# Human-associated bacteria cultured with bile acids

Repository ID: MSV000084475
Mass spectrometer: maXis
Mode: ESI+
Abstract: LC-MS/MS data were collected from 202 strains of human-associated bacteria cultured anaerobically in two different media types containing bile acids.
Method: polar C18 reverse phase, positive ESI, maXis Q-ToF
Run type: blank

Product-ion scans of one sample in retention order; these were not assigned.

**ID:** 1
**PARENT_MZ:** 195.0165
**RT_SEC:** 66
84.961: 72 | 98.954: 65 | 107.050: 182 | 108.052: 61 | 124.109: 76 | 135.044: 999 | 136.047: 143 | 136.929: 74 | 141.141: 88 | 149.948: 127 |
151.061: 65 | 152.955: 90 | 154.075: 111 | 160.957: 96 | 163.040: 76 | 164.994: 82 | 167.026: 82 | 168.964: 117 | 170.958: 63 | 171.013: 66

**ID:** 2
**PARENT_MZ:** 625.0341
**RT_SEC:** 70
269.935: 11 | 289.942: 15 | 331.953: 16 | 333.953: 10 | 393.972: 36 | 413.977: 23 | 415.973: 21 | 455.990: 23 | 457.986: 13 | 475.996: 38 |
477.990: 55 | 478.991: 13 | 540.007: 146 | 541.011: 20 | 558.020: 43 | 622.029: 999 | 623.031: 189

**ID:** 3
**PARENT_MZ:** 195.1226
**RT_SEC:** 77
77.031: 73 | 79.055: 54 | 84.956: 34 | 97.079: 56 | 98.062: 156 | 107.048: 445 | 108.052: 69 | 108.957: 81 | 117.966: 80 | 119.960: 103 |
125.018: 83 | 135.043: 999 | 136.047: 168 | 139.951: 83 | 154.074: 37 | 176.043: 78 | 180.131: 63 | 186.982: 86

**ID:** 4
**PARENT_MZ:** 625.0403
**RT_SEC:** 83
331.956: 16 | 351.961: 12 | 393.971: 28 | 413.979: 21 | 415.974: 22 | 455.991: 30 | 475.996: 30 | 477.989: 59 | 540.006: 143 | 541.010: 24 |
558.016: 40 | 622.028: 999 | 623.031: 148

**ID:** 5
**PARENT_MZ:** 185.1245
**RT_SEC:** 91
84.960: 228 | 88.932: 62 | 90.947: 129 | 97.968: 999 | 98.969: 71 | 100.933: 124 | 102.969: 75 | 105.947: 98 | 106.940: 75 | 111.054: 97 |
111.967: 84 | 112.955: 118 | 113.963: 272 | 116.969: 221 | 124.946: 66 | 129.970: 97 | 130.966: 177 | 130.984: 64 | 131.973: 182 | 135.944: 58 |
136.953: 317 | 144.989: 66 | 146.971: 75 | 148.961: 84 | 149.009: 71 | 159.969: 135 | 174.987: 93 | 177.979: 66

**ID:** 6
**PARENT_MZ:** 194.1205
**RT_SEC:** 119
77.037: 61 | 80.993: 91 | 90.947: 127 | 93.018: 98 | 95.061: 62 | 98.062: 155 | 102.948: 138 | 107.049: 857 | 108.051: 97 | 116.934: 74 |
119.961: 53 | 121.077: 74 | 122.951: 78 | 125.965: 81 | 131.953: 66 | 135.044: 999 | 135.079: 72 | 136.049: 119 | 140.961: 53 | 141.958: 100 |
142.941: 68 | 143.938: 64 | 150.975: 81 | 156.955: 74 | 164.988: 83 | 170.975: 97 | 176.948: 55 | 180.101: 112

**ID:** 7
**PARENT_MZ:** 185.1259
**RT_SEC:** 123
84.960: 122 | 87.937: 70 | 88.077: 49 | 89.940: 73 | 97.969: 999 | 98.962: 80 | 99.006: 86 | 100.960: 43 | 105.939: 49 | 113.965: 166 |
116.979: 58 | 118.942: 138 | 119.002: 42 | 122.078: 58 | 123.947: 46 | 128.943: 48 | 130.965: 48 | 131.000: 42 | 131.972: 107 | 132.972: 49 |
140.074: 58 | 141.958: 43 | 142.897: 79 | 142.966: 42 | 148.900: 43 | 156.973: 48 | 159.980: 65 | 174.970: 48

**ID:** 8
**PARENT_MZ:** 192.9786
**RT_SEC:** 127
80.944: 84 | 96.946: 112 | 104.958: 112 | 107.049: 416 | 133.063: 86 | 134.971: 98 | 135.043: 999 | 137.072: 60 | 144.955: 88 | 146.977: 81 |
150.997: 79 | 152.953: 93 | 154.936: 100 | 164.983: 84 | 165.990: 116 | 175.940: 91 | 183.046: 158

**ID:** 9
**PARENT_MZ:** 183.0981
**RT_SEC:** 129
80.993: 80 | 84.959: 177 | 88.933: 95 | 95.974: 104 | 96.995: 86 | 97.969: 999 | 100.932: 204 | 109.074: 84 | 111.967: 155 | 113.965: 411 |
114.965: 93 | 118.943: 132 | 118.968: 71 | 124.954: 75 | 124.993: 80 | 128.940: 130 | 130.970: 134 | 131.973: 82 | 136.953: 432 | 146.964: 70 |
148.977: 73 | 149.978: 80 | 153.140: 157 | 159.975: 236 | 168.963: 84 | 174.967: 97 | 174.985: 75 | 180.983: 77

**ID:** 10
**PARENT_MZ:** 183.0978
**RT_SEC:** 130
79.056: 170 | 84.959: 114 | 87.928: 137 | 90.946: 103 | 91.988: 67 | 97.967: 999 | 98.965: 101 | 99.933: 78 | 101.947: 262 | 105.997: 116 |
112.955: 141 | 113.965: 988 | 114.961: 83 | 116.971: 125 | 118.941: 356 | 126.968: 152 | 128.937: 204 | 131.975: 134 | 136.952: 224 | 137.006: 119 |
140.960: 110 | 149.984: 87 | 150.958: 78 | 155.900: 83 | 162.007: 63 | 170.075: 83 | 175.983: 76 | 176.983: 92

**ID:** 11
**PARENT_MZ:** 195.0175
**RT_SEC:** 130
82.938: 117 | 84.960: 100 | 85.945: 66 | 98.062: 176 | 107.051: 553 | 108.054: 72 | 109.055: 89 | 121.076: 57 | 126.082: 108 | 132.906: 94 |
132.958: 81 | 134.869: 70 | 135.044: 999 | 136.917: 51 | 145.962: 68 | 147.898: 76 | 150.966: 64 | 152.906: 68 | 153.065: 79 | 175.922: 64 |
176.068: 77 | 184.954: 77 | 190.964: 104

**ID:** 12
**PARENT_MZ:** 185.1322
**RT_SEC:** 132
75.955: 96 | 84.960: 334 | 89.000: 94 | 90.904: 137 | 91.022: 99 | 97.969: 999 | 98.972: 96 | 100.929: 107 | 112.063: 90 | 112.956: 143 |
113.963: 428 | 117.964: 110 | 118.944: 204 | 120.980: 132 | 124.126: 116 | 125.000: 119 | 128.936: 94 | 131.020: 134 | 131.976: 139 | 132.944: 85 |
134.949: 123 | 136.956: 116 | 141.976: 85 | 142.959: 161 | 150.982: 112 | 152.967: 99 | 164.982: 112 | 181.953: 110

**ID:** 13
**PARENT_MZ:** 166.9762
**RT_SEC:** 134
84.041: 65 | 84.960: 999 | 102.974: 48 | 108.077: 49 | 115.954: 46 | 118.065: 44 | 118.940: 72 | 120.084: 104 | 121.083: 140 | 124.086: 58 |
125.984: 46 | 137.953: 72 | 141.101: 56 | 149.073: 44 | 150.056: 72

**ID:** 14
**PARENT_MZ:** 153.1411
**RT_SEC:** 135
82.010: 77 | 100.940: 55 | 106.073: 124 | 108.057: 87 | 111.091: 68 | 113.961: 85 | 140.991: 92 | 153.138: 999

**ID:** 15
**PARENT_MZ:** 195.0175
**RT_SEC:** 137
77.038: 33 | 84.963: 39 | 88.954: 33 | 89.059: 49 | 93.072: 28 | 95.049: 33 | 105.032: 34 | 105.070: 36 | 107.050: 371 | 107.081: 46 |
107.959: 23 | 108.054: 44 | 116.061: 28 | 121.100: 40 | 128.972: 46 | 135.044: 999 | 135.094: 30 | 136.048: 157 | 137.062: 28 | 137.108: 33 |
140.964: 35 | 141.022: 28 | 152.110: 31 | 154.071: 32 | 164.933: 30 | 168.986: 33 | 183.908: 22 | 187.918: 22

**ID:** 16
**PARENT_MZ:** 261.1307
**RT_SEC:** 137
113.081: 60 | 123.085: 76 | 130.960: 47 | 130.999: 109 | 132.004: 61 | 140.917: 48 | 149.014: 130 | 150.131: 76 | 153.141: 57 | 153.969: 60 |
155.012: 45 | 158.931: 61 | 162.974: 53 | 167.025: 87 | 170.964: 64 | 171.086: 53 | 188.023: 64 | 188.083: 52 | 192.988: 52 | 203.079: 59 |
205.034: 50 | 209.071: 51 | 216.120: 52 | 220.960: 53 | 234.940: 45 | 257.952: 76 | 259.073: 51 | 261.132: 999

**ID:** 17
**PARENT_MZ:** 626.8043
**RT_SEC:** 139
185.949: 71 | 198.108: 72 | 230.975: 76 | 242.088: 65 | 245.934: 60 | 290.932: 80 | 296.107: 67 | 309.956: 161 | 345.052: 87 | 393.972: 116 |
395.987: 121 | 416.972: 117 | 422.929: 61 | 456.993: 80 | 477.987: 89 | 479.994: 127 | 532.188: 63 | 540.011: 75 | 541.001: 146 | 542.009: 70 |
543.616: 63 | 559.025: 72 | 568.437: 68 | 580.774: 71 | 622.232: 61 | 623.036: 867 | 624.036: 999 | 625.034: 97

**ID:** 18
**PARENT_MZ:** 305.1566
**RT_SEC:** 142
83.060: 80 | 84.080: 173 | 84.956: 72 | 92.906: 78 | 110.071: 97 | 130.100: 72 | 145.017: 97 | 161.089: 74 | 162.094: 66 | 164.929: 72 |
185.957: 136 | 187.112: 72 | 188.927: 68 | 189.050: 107 | 195.037: 80 | 206.998: 92 | 214.952: 82 | 216.906: 130 | 228.907: 111 | 233.065: 58 |
235.835: 55 | 245.876: 80 | 250.934: 86 | 259.816: 68 | 303.155: 90 | 305.157: 999

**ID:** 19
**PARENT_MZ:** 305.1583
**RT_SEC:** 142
84.958: 72 | 110.071: 112 | 116.972: 90 | 125.087: 49 | 136.934: 70 | 166.986: 69 | 172.978: 62 | 173.000: 62 | 176.015: 81 | 181.010: 58 |
184.885: 58 | 185.057: 56 | 187.029: 62 | 188.027: 51 | 190.986: 51 | 204.084: 58 | 204.871: 65 | 209.936: 76 | 211.942: 58 | 216.068: 59 |
217.141: 53 | 219.953: 79 | 227.934: 108 | 237.964: 66 | 250.976: 56 | 263.905: 63 | 264.952: 55 | 305.158: 999

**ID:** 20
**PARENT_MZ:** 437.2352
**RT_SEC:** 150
83.048: 55 | 86.096: 142 | 129.100: 55 | 131.039: 60 | 140.965: 75 | 163.007: 66 | 169.099: 57 | 198.916: 67 | 230.887: 57 | 232.870: 55 |
250.942: 109 | 251.951: 74 | 265.974: 77 | 306.853: 67 | 330.163: 67 | 330.848: 74 | 334.844: 107 | 335.134: 87 | 342.891: 106 | 346.842: 64 |
352.917: 64 | 357.327: 58 | 374.448: 72 | 382.974: 89 | 393.232: 61 | 400.993: 61 | 421.915: 69 | 437.233: 999

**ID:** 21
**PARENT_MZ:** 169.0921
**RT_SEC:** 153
76.928: 82 | 80.944: 82 | 82.067: 96 | 82.938: 118 | 84.960: 999 | 88.907: 56 | 98.060: 129 | 98.093: 71 | 98.976: 76 | 105.002: 78 |
110.011: 114 | 116.057: 91 | 124.986: 85 | 125.086: 136 | 125.989: 69 | 128.060: 65 | 137.052: 103 | 155.023: 58

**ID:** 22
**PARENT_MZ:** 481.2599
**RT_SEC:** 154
84.083: 103 | 123.120: 90 | 129.100: 129 | 145.050: 61 | 158.056: 54 | 198.091: 54 | 226.048: 76 | 230.887: 58 | 231.020: 102 | 273.872: 54 |
288.863: 54 | 291.009: 59 | 298.914: 56 | 304.937: 59 | 308.851: 90 | 314.982: 63 | 324.991: 90 | 325.183: 71 | 355.833: 66 | 362.804: 90 |
382.135: 54 | 382.855: 54 | 389.937: 117 | 402.990: 63 | 423.003: 64 | 434.886: 61 | 451.258: 58 | 481.261: 999

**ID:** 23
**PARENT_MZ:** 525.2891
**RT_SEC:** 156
110.096: 60 | 130.999: 77 | 139.947: 82 | 178.896: 75 | 186.092: 88 | 226.127: 64 | 249.051: 124 | 276.005: 71 | 292.952: 64 | 302.945: 77 |
307.033: 106 | 323.063: 75 | 334.864: 93 | 334.903: 110 | 339.372: 102 | 340.947: 79 | 342.004: 64 | 363.899: 91 | 367.031: 75 | 376.890: 66 |
384.828: 80 | 395.068: 100 | 417.132: 90 | 467.513: 121 | 476.299: 60 | 514.222: 90 | 523.312: 66 | 525.288: 999

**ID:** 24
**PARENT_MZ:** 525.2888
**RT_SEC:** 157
84.081: 77 | 120.084: 86 | 129.103: 86 | 136.062: 118 | 153.058: 77 | 157.017: 127 | 203.003: 77 | 250.936: 62 | 250.964: 62 | 272.961: 88 |
280.879: 62 | 292.860: 62 | 310.950: 64 | 316.896: 64 | 320.780: 84 | 328.932: 64 | 341.902: 62 | 371.432: 62 | 390.448: 62 | 406.938: 65 |
407.022: 73 | 408.859: 103 | 416.978: 103 | 435.220: 64 | 437.012: 75 | 450.777: 92 | 510.762: 64 | 525.288: 999

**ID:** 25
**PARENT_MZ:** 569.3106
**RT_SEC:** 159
130.065: 61 | 169.096: 65 | 194.049: 56 | 208.079: 56 | 240.950: 65 | 268.139: 56 | 272.963: 78 | 273.090: 55 | 274.962: 68 | 320.992: 70 |
337.985: 85 | 354.848: 103 | 382.116: 58 | 384.847: 86 | 387.842: 50 | 438.845: 85 | 444.831: 61 | 448.291: 73 | 469.242: 110 | 475.083: 70 |
477.761: 75 | 499.042: 75 | 512.943: 83 | 514.952: 66 | 520.933: 80 | 567.228: 78 | 567.530: 53 | 569.313: 999

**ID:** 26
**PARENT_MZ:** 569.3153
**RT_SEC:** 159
167.002: 102 | 187.069: 77 | 190.977: 83 | 212.978: 69 | 241.062: 69 | 300.919: 77 | 326.979: 73 | 334.915: 79 | 339.204: 75 | 342.926: 86 |
345.758: 73 | 346.947: 133 | 356.080: 88 | 361.022: 69 | 363.914: 106 | 370.974: 83 | 374.932: 86 | 379.296: 69 | 393.284: 92 | 403.107: 73 |
405.192: 90 | 411.873: 100 | 422.899: 94 | 434.883: 81 | 482.345: 108 | 488.288: 75 | 492.267: 73 | 569.313: 999

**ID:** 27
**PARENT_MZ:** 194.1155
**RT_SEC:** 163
77.038: 62 | 79.056: 82 | 84.959: 38 | 85.943: 48 | 86.965: 59 | 90.947: 48 | 93.069: 82 | 95.047: 70 | 98.977: 48 | 99.006: 63 |
105.934: 51 | 107.048: 519 | 107.960: 85 | 124.009: 91 | 133.080: 79 | 135.047: 999 | 136.099: 48 | 136.914: 34 | 147.082: 63 | 149.013: 50 |
162.060: 59 | 165.028: 73 | 172.977: 86 | 175.023: 34 | 186.929: 32

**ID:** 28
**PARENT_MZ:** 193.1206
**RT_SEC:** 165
84.962: 54 | 90.903: 57 | 90.954: 56 | 96.997: 72 | 98.974: 90 | 107.051: 299 | 115.007: 53 | 120.952: 50 | 122.081: 35 | 131.072: 66 |
132.002: 63 | 133.065: 71 | 134.093: 54 | 134.971: 75 | 135.045: 999 | 136.046: 125 | 138.962: 68 | 139.992: 59 | 145.018: 77 | 146.972: 102 |
147.080: 68 | 152.896: 39 | 162.104: 102 | 164.983: 69 | 167.982: 60 | 168.924: 57 | 177.128: 63

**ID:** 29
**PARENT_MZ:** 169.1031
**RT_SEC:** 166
84.960: 999 | 85.964: 79 | 88.955: 143 | 88.982: 35 | 92.901: 53 | 96.937: 66 | 105.962: 94 | 111.008: 97 | 120.020: 66 | 123.083: 137 |
125.985: 81 | 126.993: 46 | 128.968: 64 | 131.927: 53 | 143.898: 33 | 152.934: 49 | 155.001: 46 | 158.965: 61

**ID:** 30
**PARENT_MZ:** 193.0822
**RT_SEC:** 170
77.038: 320 | 79.056: 76 | 98.062: 83 | 99.909: 72 | 100.993: 74 | 107.050: 468 | 107.927: 47 | 108.053: 121 | 116.963: 66 | 117.935: 83 |
134.036: 85 | 134.084: 78 | 135.043: 999 | 136.045: 91 | 137.109: 68 | 149.061: 83 | 150.937: 89

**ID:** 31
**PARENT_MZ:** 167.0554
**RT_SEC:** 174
76.929: 55 | 79.052: 39 | 84.960: 999 | 91.058: 70 | 93.019: 50 | 93.066: 56 | 94.001: 56 | 96.079: 48 | 99.063: 39 | 103.055: 98 |
111.053: 44 | 116.921: 48 | 120.081: 161 | 121.081: 66 | 122.085: 28 | 123.089: 44 | 133.018: 85 | 134.959: 94 | 139.126: 34 | 139.957: 48 |
140.078: 39 | 142.047: 59 | 142.989: 78 | 151.025: 124 | 151.995: 70

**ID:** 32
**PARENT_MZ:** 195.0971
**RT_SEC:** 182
88.971: 85 | 98.059: 102 | 100.075: 102 | 107.048: 535 | 109.065: 69 | 132.970: 87 | 133.960: 61 | 134.034: 71 | 135.044: 999 | 136.045: 108 |
141.141: 100 | 146.053: 149 | 149.015: 65 | 154.078: 108 | 154.938: 53 | 157.921: 59 | 167.923: 108 | 168.007: 92 | 169.135: 75 | 169.949: 79 |
170.948: 65 | 171.942: 104 | 176.897: 112 | 176.936: 63

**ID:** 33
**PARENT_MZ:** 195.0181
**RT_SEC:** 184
81.059: 90 | 84.959: 54 | 85.082: 66 | 91.053: 88 | 108.051: 93 | 113.969: 127 | 127.002: 88 | 131.001: 93 | 134.976: 120 | 135.044: 999 |
136.046: 176 | 139.010: 50 | 140.088: 77 | 152.102: 77 | 152.955: 72 | 154.071: 93 | 159.032: 118 | 166.110: 72 | 171.096: 86 | 174.973: 149 |
180.098: 99 | 183.043: 102 | 188.969: 72 | 192.887: 86

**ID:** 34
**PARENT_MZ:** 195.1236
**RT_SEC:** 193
98.058: 54 | 98.973: 67 | 107.049: 562 | 124.114: 54 | 135.044: 999 | 136.049: 225 | 137.050: 76 | 149.019: 70 | 151.986: 68

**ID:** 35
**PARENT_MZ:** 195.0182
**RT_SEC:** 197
84.959: 43 | 105.047: 60 | 107.049: 416 | 110.980: 91 | 112.989: 34 | 118.943: 45 | 123.039: 50 | 125.940: 53 | 135.042: 999 | 135.981: 57 |
136.054: 50 | 136.931: 47 | 145.900: 82 | 154.068: 51 | 154.941: 45 | 164.986: 184 | 169.132: 65 | 177.916: 55

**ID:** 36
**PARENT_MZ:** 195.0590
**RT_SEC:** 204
77.038: 52 | 84.961: 70 | 96.053: 63 | 97.997: 99 | 107.049: 456 | 112.954: 52 | 112.994: 78 | 115.986: 76 | 123.055: 50 | 135.045: 999 |
136.915: 80 | 137.120: 47 | 149.055: 70 | 163.003: 63 | 174.971: 39 | 182.934: 81

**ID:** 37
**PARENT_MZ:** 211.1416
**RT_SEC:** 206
84.960: 999 | 98.058: 252 | 100.993: 71 | 104.010: 108 | 114.095: 112 | 115.983: 96 | 132.933: 115 | 140.970: 82 | 143.857: 76 | 149.012: 92 |
149.061: 103 | 154.075: 119 | 154.910: 64 | 155.000: 99 | 155.151: 112 | 161.961: 119 | 167.067: 115 | 172.972: 96 | 173.053: 128 | 173.098: 80 |
176.941: 80 | 182.929: 92 | 182.988: 78 | 186.933: 82 | 194.918: 151 | 198.857: 80 | 208.948: 96 | 211.142: 96

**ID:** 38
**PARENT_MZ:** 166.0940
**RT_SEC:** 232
80.053: 118 | 84.925: 66 | 84.960: 999 | 85.965: 106 | 94.982: 66 | 102.970: 77 | 103.050: 50 | 107.061: 116 | 117.048: 100 | 120.083: 124 |
121.076: 201 | 124.089: 91 | 125.056: 75 | 133.943: 112 | 142.983: 95 | 149.095: 58

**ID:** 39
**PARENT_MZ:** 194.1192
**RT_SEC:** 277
92.901: 37 | 95.058: 78 | 98.059: 203 | 105.074: 83 | 107.052: 352 | 108.051: 76 | 126.062: 83 | 135.045: 999 | 136.047: 44 | 146.009: 50 |
164.049: 84 | 169.961: 128 | 183.073: 60

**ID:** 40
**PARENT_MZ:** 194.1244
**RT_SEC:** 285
77.039: 48 | 84.958: 49 | 85.949: 80 | 88.971: 45 | 89.038: 48 | 101.948: 44 | 107.049: 972 | 111.054: 51 | 113.990: 41 | 119.950: 40 |
124.088: 49 | 124.964: 62 | 131.995: 56 | 133.074: 57 | 135.045: 999 | 136.051: 49 | 136.090: 67 | 139.003: 64 | 140.949: 41 | 143.949: 48 |
146.902: 47 | 148.109: 62 | 149.082: 43 | 158.974: 76 | 161.086: 75 | 162.915: 48 | 168.947: 45 | 173.988: 49

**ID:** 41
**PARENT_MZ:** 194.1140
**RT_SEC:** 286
80.057: 52 | 84.959: 85 | 85.945: 35 | 88.953: 54 | 98.062: 56 | 99.003: 68 | 106.073: 48 | 107.049: 471 | 108.993: 49 | 109.070: 82 |
113.962: 48 | 119.018: 61 | 119.963: 37 | 124.091: 87 | 124.963: 58 | 131.959: 49 | 134.089: 62 | 135.044: 999 | 136.101: 58 | 139.014: 62 |
141.100: 30 | 146.064: 51 | 149.010: 37 | 168.927: 38 | 171.042: 56 | 184.944: 48 | 194.114: 316

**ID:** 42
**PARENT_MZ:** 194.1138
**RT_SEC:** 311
85.948: 111 | 100.014: 109 | 102.945: 64 | 107.049: 630 | 109.023: 60 | 135.043: 999 | 146.979: 74 | 151.058: 84 | 166.083: 128 | 170.068: 60 |
170.918: 56 | 171.032: 99 | 180.930: 80

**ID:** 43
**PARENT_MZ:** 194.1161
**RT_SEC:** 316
84.960: 60 | 96.044: 82 | 98.977: 56 | 105.071: 67 | 106.073: 72 | 107.050: 686 | 107.928: 68 | 113.944: 68 | 122.070: 51 | 134.085: 55 |
135.044: 999 | 135.098: 87 | 136.049: 68 | 138.943: 102 | 139.989: 84 | 150.892: 75 | 154.078: 50 | 159.073: 53 | 166.909: 50 | 180.111: 60 |
194.116: 121

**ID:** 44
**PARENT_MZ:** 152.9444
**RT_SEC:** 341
84.960: 999 | 96.082: 469 | 107.062: 567 | 124.074: 530 | 127.085: 530 | 135.063: 530 | 138.114: 432

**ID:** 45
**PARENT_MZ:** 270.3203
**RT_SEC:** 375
93.073: 52 | 95.084: 34 | 100.078: 49 | 102.130: 51 | 111.078: 57 | 117.958: 52 | 135.007: 39 | 149.011: 48 | 158.186: 48 | 159.114: 44 |
172.085: 56 | 178.905: 40 | 186.222: 269 | 187.226: 89 | 205.056: 43 | 270.318: 999

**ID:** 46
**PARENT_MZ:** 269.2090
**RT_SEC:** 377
85.103: 402 | 102.129: 391 | 112.959: 999 | 119.090: 505 | 168.067: 422 | 184.088: 278 | 186.224: 855 | 188.229: 515 | 211.070: 412 | 213.135: 876 |
216.917: 412 | 228.081: 309 | 236.160: 515 | 263.097: 505 | 269.206: 330

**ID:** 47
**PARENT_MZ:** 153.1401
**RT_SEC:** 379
91.054: 51 | 93.069: 83 | 96.081: 79 | 109.075: 62 | 125.109: 133 | 127.084: 52 | 138.065: 62 | 153.139: 999

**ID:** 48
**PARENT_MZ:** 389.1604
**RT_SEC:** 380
137.010: 72 | 167.993: 72 | 171.013: 69 | 184.091: 97 | 200.864: 103 | 211.027: 318 | 229.041: 183 | 230.030: 78 | 247.044: 999 | 248.041: 59 |
287.026: 95 | 287.068: 162 | 288.063: 122 | 289.032: 80 | 289.059: 97 | 305.070: 278 | 306.069: 276 | 323.080: 448 | 324.057: 50 | 325.082: 130 |
340.354: 76 | 371.086: 65 | 387.215: 59

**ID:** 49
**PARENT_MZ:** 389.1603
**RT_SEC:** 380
91.054: 118 | 149.040: 94 | 167.081: 60 | 184.035: 76 | 185.894: 66 | 211.021: 214 | 212.023: 70 | 213.023: 63 | 218.270: 65 | 220.175: 56 |
229.037: 371 | 231.034: 113 | 247.048: 999 | 248.043: 244 | 269.048: 139 | 270.042: 71 | 274.281: 96 | 281.077: 73 | 287.055: 330 | 288.065: 220 |
288.925: 63 | 295.058: 94 | 301.028: 60 | 305.067: 343 | 307.059: 106 | 323.074: 283 | 324.084: 141 | 325.074: 124

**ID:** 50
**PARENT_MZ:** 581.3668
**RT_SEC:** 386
128.954: 124 | 164.943: 53 | 173.958: 41 | 184.885: 72 | 200.948: 60 | 212.980: 58 | 244.844: 55 | 254.900: 67 | 284.292: 57 | 291.195: 74 |
294.109: 62 | 306.913: 65 | 310.834: 45 | 337.947: 55 | 352.836: 52 | 362.231: 34 | 437.210: 74 | 445.236: 45 | 469.230: 53 | 513.298: 48 |
525.113: 48 | 558.022: 53 | 578.411: 83 | 581.363: 999

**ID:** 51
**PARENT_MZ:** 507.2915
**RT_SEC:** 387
128.954: 44 | 184.980: 67 | 227.108: 49 | 236.923: 67 | 242.848: 51 | 249.123: 37 | 284.847: 57 | 286.849: 36 | 289.193: 59 | 329.192: 54 |
339.125: 86 | 347.098: 54 | 377.254: 46 | 397.136: 52 | 419.233: 36 | 463.817: 62 | 504.819: 122 | 507.297: 999
